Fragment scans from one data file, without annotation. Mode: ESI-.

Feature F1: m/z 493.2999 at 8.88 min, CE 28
1. 96.9591;22
2. 493.2990;100

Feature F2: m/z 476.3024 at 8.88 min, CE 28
1. 63.9615;14
2. 89.0235;39
3. 112.0394;8
4. 143.0402;18
5. 180.0659;47
6. 205.0409;46
7. 234.0767;10
8. 360.2915;8
9. 404.2807;100
10. 405.2839;24

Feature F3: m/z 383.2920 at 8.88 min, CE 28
1. 88.0394;100

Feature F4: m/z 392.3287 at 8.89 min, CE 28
1. 392.3285;100

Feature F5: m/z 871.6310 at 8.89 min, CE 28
1. 825.6259;36
2. 871.6315;100

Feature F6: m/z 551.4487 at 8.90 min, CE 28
1. 61.9875;2
2. 296.2280;2
3. 297.2243;7
4. 298.2274;1
5. 487.3520;1
6. 551.4498;100

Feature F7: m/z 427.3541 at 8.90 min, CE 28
1. 61.9874;49
2. 131.0817;31
3. 383.3284;100
4. 425.3768;62

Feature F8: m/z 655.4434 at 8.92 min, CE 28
1. 61.9873;17
2. 655.4420;100

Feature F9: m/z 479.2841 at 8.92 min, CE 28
1. 96.9591;100
2. 479.2836;20

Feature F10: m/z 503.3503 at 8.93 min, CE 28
1. 61.9875;7
2. 101.0234;7
3. 102.0551;65
4. 115.0867;14
5. 204.1025;25
6. 254.2489;7
7. 294.2444;6
8. 397.3071;10
9. 400.2854;11
10. 503.3482;100

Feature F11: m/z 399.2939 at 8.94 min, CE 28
1. 73.0286;54
2. 131.0161;100
3. 325.2568;33
4. 326.2592;9
5. 327.2356;19
6. 381.2832;41
7. 382.2856;10
8. 383.2616;42
9. 384.2651;10
10. 399.2939;25

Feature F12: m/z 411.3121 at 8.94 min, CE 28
1. 74.0237;22
2. 99.0441;35
3. 129.0005;20
4. 130.0863;32
5. 203.0818;37
6. 367.3275;18
7. 411.3117;100
